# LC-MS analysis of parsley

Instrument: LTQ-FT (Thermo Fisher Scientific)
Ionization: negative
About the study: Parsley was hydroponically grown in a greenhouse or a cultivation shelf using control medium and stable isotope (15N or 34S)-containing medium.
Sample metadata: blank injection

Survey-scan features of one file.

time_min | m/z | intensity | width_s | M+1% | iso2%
1.09 | 480.463 | 1.3e3 | 17 | - | -
1.09 | 613.918 | 1.3e3 | 16 | - | -
1.09 | 1381.281 | 9.4e2 | 21 | - | -
1.09 | 1105.033 | 8.1e2 | 21 | - | -
1.13 | 736.703 | 1.2e3 | 16 | - | -
1.13 | 690.656 | 1.1e3 | 14 | - | -
1.13 | 552.527 | 1.0e3 | 16 | - | -
1.17 | 581.629 | 1.5e3 | 18 | - | -
1.17 | 526.239 | 1.5e3 | 42 | - | -
1.17 | 480.478 | 9.7e2 | 18 | - | -
1.26 | 613.909 | 1.1e3 | 18 | - | -
1.38 | 526.210 | 1.5e3 | 20 | - | -
1.43 | 650.022 | 1.4e3 | 34 | - | -
1.43 | 581.586 | 1.1e3 | 13 | - | -
1.43 | 526.201 | 1.0e3 | 23 | - | -
1.43 | 613.895 | 8.3e2 | 15 | - | -
1.51 | 581.604 | 1.6e3 | 21 | - | -
1.51 | 526.215 | 1.4e3 | 21 | - | -
1.51 | 736.693 | 9.7e2 | 21 | - | -
1.51 | 690.656 | 9.2e2 | 19 | - | -
1.55 | 526.225 | 1.3e3 | 23 | - | -
1.61 | 581.615 | 1.6e3 | 29 | - | -
1.61 | 650.034 | 1.4e3 | 19 | - | -
1.61 | 613.926 | 1.0e3 | 19 | - | -
1.61 | 480.466 | 1.0e3 | 13 | - | -
1.61 | 690.668 | 9.7e2 | 29 | - | -
1.69 | 581.628 | 1.8e3 | 13 | - | -
1.69 | 526.232 | 1.6e3 | 16 | - | -
1.69 | 650.054 | 1.5e3 | 13 | - | -
1.69 | 613.934 | 1.2e3 | 18 | - | -
1.69 | 480.474 | 1.1e3 | 19 | - | -
1.69 | 552.543 | 1.0e3 | 16 | - | -
1.74 | 581.638 | 1.4e3 | 18 | - | -
1.74 | 650.065 | 1.3e3 | 15 | - | -
1.74 | 526.244 | 1.2e3 | 16 | - | -
1.74 | 613.951 | 1.1e3 | 21 | - | -
1.74 | 736.736 | 9.3e2 | 19 | - | -
1.74 | 552.556 | 8.6e2 | 13 | - | -
1.78 | 690.679 | 9.7e2 | 15 | - | -
1.91 | 581.596 | 1.5e3 | 18 | - | -
1.91 | 526.208 | 1.4e3 | 18 | - | -
1.91 | 650.019 | 1.4e3 | 32 | - | -
1.95 | 581.578 | 1.1e3 | 16 | - | -
1.95 | 526.191 | 1.0e3 | 24 | - | -
1.95 | 690.629 | 8.0e2 | 19 | - | -
2.00 | 526.201 | 1.6e3 | 19 | - | -
2.00 | 650.010 | 1.4e3 | 21 | - | -
2.00 | 613.900 | 1.1e3 | 24 | - | -
2.00 | 480.445 | 1.1e3 | 14 | - | -
2.00 | 552.511 | 8.3e2 | 19 | - | -
2.04 | 736.683 | 1.0e3 | 27 | - | -
2.04 | 690.642 | 1.0e3 | 21 | - | -
2.08 | 526.225 | 1.2e3 | 29 | - | -
2.14 | 581.620 | 1.2e3 | 16 | - | -
2.18 | 581.611 | 1.9e3 | 24 | - | -
2.23 | 581.608 | 1.9e3 | 40 | - | -
2.31 | 526.218 | 1.6e3 | 19 | - | -
2.31 | 650.032 | 1.6e3 | 19 | - | -
2.31 | 613.919 | 1.3e3 | 27 | - | -
2.31 | 690.658 | 1.1e3 | 27 | - | -
2.31 | 736.702 | 1.1e3 | 24 | - | -
2.31 | 442.025 | 8.2e2 | 22 | - | -
2.36 | 480.456 | 1.0e3 | 35 | - | -
2.44 | 581.623 | 1.8e3 | 29 | - | -
2.44 | 526.232 | 1.7e3 | 29 | - | -
2.44 | 650.051 | 1.5e3 | 8 | - | -
2.44 | 613.935 | 1.2e3 | 19 | - | -
2.44 | 736.726 | 1.1e3 | 24 | - | -
2.49 | 480.473 | 1.1e3 | 13 | - | -
2.58 | 650.045 | 1.6e3 | 18 | - | -
2.58 | 736.714 | 1.1e3 | 26 | - | -
2.58 | 690.672 | 9.5e2 | 16 | - | -
2.61 | 480.469 | 1.2e3 | 19 | - | -
2.61 | 552.541 | 9.8e2 | 21 | - | -
2.67 | 480.462 | 1.3e3 | 43 | - | -
2.67 | 552.531 | 1.0e3 | 58 | - | -
2.75 | 480.478 | 1.2e3 | 14 | - | -
2.75 | 552.549 | 9.8e2 | 58 | - | -
2.80 | 526.244 | 1.7e3 | 8 | - | -
2.80 | 650.056 | 1.6e3 | 29 | - | -
2.80 | 613.944 | 1.3e3 | 26 | - | -
2.80 | 690.686 | 1.1e3 | 29 | - | -
2.80 | 1381.333 | 9.4e2 | 23 | - | -
2.84 | 581.641 | 1.5e3 | 13 | - | -
2.84 | 650.068 | 1.3e3 | 10 | - | -
2.84 | 613.954 | 1.1e3 | 10 | - | -
2.84 | 552.560 | 8.6e2 | 15 | - | -
2.88 | 581.613 | 1.8e3 | 11 | - | -
2.88 | 526.219 | 1.5e3 | 8 | - | -
3.02 | 581.630 | 1.9e3 | 37 | - | -
3.02 | 526.237 | 1.7e3 | 19 | - | -
3.02 | 480.479 | 1.2e3 | 7 | - | -
3.02 | 736.724 | 1.1e3 | 13 | - | -
3.02 | 442.041 | 9.1e2 | 7 | - | -
3.05 | 480.475 | 1.2e3 | 19 | - | -
3.14 | 480.461 | 1.2e3 | 24 | - | -
3.14 | 690.658 | 9.6e2 | 25 | - | -
3.24 | 690.672 | 9.6e2 | 44 | - | -
3.24 | 442.030 | 8.4e2 | 33 | - | -
3.51 | 650.025 | 1.7e3 | 59 | - | -
